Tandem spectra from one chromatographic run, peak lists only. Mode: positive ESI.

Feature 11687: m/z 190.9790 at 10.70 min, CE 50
143.6139 76
88.8274 76
75.5865 84
67.5144 92
63.9604 79
57.5534 100
56.8249 85

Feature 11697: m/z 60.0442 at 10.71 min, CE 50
60.0443 100
49.0941 1
43.0178 39

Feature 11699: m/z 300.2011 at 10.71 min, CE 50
141.0942 92
127.0675 85
109.9210 96
57.9340 92
57.0534 100

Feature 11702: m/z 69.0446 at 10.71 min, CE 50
69.0447 100
55.4994 11

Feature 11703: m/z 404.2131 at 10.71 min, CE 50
382.3991 63
327.8117 52
319.3042 56
172.1809 49
129.1018 100
116.9836 64
93.0354 58
50.9752 53

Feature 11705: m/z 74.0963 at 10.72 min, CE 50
74.0963 100
46.0650 10

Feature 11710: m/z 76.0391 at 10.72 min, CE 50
76.0397 100
63.6366 50
52.6970 43
45.4034 44

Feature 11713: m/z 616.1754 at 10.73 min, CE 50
616.1777 100
557.1604 87
498.1485 90
497.1434 48
483.1261 25
437.4345 14
255.0001 11
192.1707 10
121.0042 12
68.0371 15

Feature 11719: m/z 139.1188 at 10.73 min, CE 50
124.0996 33
121.0400 38
111.0918 71
98.0966 50
97.0766 35
92.1103 100
70.0651 36

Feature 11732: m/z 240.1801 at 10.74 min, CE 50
89.0597 100
82.6905 98
60.0519 93
52.7268 91

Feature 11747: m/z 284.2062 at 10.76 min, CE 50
260.3926 94
142.4314 91
109.5020 100
105.5945 100
83.1019 96
62.8732 93

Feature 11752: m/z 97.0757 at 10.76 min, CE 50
97.0757 100
64.7317 13

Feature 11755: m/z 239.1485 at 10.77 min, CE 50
131.1180 77
100.8634 40
89.0599 100
70.0652 54

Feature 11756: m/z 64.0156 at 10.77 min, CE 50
53.5459 100

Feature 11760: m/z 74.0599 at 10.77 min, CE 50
74.0599 6
46.0650 100

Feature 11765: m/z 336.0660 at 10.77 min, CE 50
330.4087 93
269.2481 100
95.1868 77
94.8212 72
64.2931 90
54.6289 74

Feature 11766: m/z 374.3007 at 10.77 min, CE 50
330.1101 100
232.8626 96
200.5270 95
79.5566 87
79.5071 88
73.7993 78
65.8826 87
61.7611 89

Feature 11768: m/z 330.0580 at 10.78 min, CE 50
193.0888 87
163.1807 100
112.0302 94
81.9053 85

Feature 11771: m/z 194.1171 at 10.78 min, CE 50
194.1178 53
135.0440 100
107.0489 23
96.8967 10
58.0651 20

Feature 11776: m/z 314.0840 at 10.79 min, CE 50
294.2896 87
276.9964 92
261.7712 90
242.9326 90
227.0443 95
197.8867 88
191.8462 85
180.9454 100
178.9149 96
152.1210 89
125.9112 87
100.1041 84
77.0418 86
68.9597 94

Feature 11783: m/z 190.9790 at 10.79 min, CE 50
172.8498 74
160.1986 75
124.0831 76
105.9622 100
71.0780 71

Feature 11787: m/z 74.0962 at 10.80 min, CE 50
74.0963 100
46.0650 11

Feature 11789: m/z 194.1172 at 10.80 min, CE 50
149.4124 18
89.0595 43
76.9620 15
75.2861 17
46.1259 19
45.0334 100

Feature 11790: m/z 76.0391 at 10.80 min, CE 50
44.2419 100

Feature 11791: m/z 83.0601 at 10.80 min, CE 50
83.0601 25
42.0337 100

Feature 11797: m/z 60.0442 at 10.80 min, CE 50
60.0443 100
43.0178 36
42.0338 2

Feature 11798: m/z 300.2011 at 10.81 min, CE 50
225.1893 86
127.3130 100
57.4288 97

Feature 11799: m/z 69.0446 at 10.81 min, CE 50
69.0447 100
56.4831 12
51.8643 13
49.4279 11

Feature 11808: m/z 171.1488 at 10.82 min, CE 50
171.1505 61
89.0711 65
83.9620 26
72.0445 86
49.9649 33
46.0652 100
43.9749 26

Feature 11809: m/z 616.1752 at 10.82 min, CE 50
616.1762 100
557.1672 72
498.1489 84
497.1436 48
483.1318 17
82.0194 10
66.9333 15

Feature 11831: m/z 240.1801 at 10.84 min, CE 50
217.8787 100
202.1074 75
195.9306 85
188.7881 98
169.8121 92
106.8624 87
106.8461 87
95.9281 79
95.1114 75
90.0433 77
84.0943 77
75.9865 75
57.0406 86
56.0203 79

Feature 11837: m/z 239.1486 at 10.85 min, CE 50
131.1181 57
89.0598 100
88.0758 46
70.0649 29

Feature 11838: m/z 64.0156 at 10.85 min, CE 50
50.0574 95
43.7021 100
43.6498 95

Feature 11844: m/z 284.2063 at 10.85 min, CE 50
272.9154 91
169.3044 77
153.0628 78
83.4071 86
82.8657 71
67.2828 100
53.5779 75

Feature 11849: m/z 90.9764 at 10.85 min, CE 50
83.3611 98
77.7991 100
71.3473 97
55.6146 94

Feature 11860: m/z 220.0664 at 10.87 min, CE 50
177.0607 100
99.1357 74
87.6946 78
53.2751 90

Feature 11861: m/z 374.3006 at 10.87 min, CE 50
355.3364 88
290.0286 87
252.8862 97
252.8230 99
131.9846 100

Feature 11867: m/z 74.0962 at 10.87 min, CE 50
74.0964 100
46.0651 10

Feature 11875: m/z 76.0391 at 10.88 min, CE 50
76.0391 100
56.1592 48
49.4191 46
46.3048 50
41.8442 48

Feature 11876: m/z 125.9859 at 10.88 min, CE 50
108.0441 100
84.9600 93
68.7634 61
48.8612 66

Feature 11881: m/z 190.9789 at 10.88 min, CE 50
118.0427 87
105.9634 100
85.6466 88
75.2806 80
74.3727 89
60.1302 83
43.5434 73

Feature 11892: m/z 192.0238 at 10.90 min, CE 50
174.9213 93
83.1260 92
70.0908 85
62.9818 88
51.4391 100
47.6843 90
46.5322 92

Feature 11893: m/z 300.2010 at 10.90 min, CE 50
271.2830 91
243.9284 100
185.1193 79
142.8416 98
139.0718 92
89.8987 87

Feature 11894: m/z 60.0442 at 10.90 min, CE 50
60.0443 100
43.0177 37
42.0336 2

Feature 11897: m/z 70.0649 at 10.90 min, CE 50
70.0650 100
44.6132 16

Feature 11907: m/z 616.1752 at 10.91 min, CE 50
616.1749 100
557.1625 90
498.1501 65
497.1391 61
483.1222 18
482.1228 15
388.4426 13
100.9942 12

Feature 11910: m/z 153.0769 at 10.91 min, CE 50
135.0674 10
106.0683 17
88.0579 100
59.0594 9
54.0451 7

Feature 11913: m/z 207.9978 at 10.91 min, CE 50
57.2676 93
48.9899 92
48.3848 98
48.2571 100

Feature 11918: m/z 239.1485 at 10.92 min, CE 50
152.0376 41
143.1183 43
131.1180 100
89.0596 78
88.0758 45
70.0650 52

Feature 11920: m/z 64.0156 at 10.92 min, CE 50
50.3041 92
44.9426 100

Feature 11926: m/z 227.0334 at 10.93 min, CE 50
204.0188 100
186.0073 55
140.0022 75
66.9886 54
56.9648 64

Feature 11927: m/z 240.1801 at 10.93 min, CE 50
111.2867 90
70.6832 100
69.9130 88
50.4644 98

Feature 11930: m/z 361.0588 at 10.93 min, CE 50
275.6370 18
214.0057 100
107.4415 20

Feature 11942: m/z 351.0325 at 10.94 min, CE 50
315.0135 38
159.9909 33
148.0033 27
85.0286 100

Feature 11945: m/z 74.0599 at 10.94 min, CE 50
74.0600 6
46.0650 100

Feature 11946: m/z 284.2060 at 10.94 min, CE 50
256.4620 100
197.5248 75
188.0061 78
110.9152 80
94.5688 80
69.3433 81
62.0978 93
61.8159 84

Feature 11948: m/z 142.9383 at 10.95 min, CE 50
107.8187 26
100.1122 100
72.0808 41

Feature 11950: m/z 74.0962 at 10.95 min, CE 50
74.0963 100
46.0650 11

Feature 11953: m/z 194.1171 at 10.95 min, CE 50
194.1173 45
135.0440 100
107.0490 33
61.0728 8
58.0652 29

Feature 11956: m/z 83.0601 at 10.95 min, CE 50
83.0602 21
42.0338 100

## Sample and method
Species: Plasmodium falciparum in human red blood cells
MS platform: Thermo Orbitrap Exploris 240
Sample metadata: health: infected; material: red blood cells; time: 12 h; strain: PfD7-GFP; treatment: vehicle (DMSO); chromatography: HILIC; Atlantis Premier BEH Z-HILIC (100 x 2.1mm, 1.7um)
Dataset: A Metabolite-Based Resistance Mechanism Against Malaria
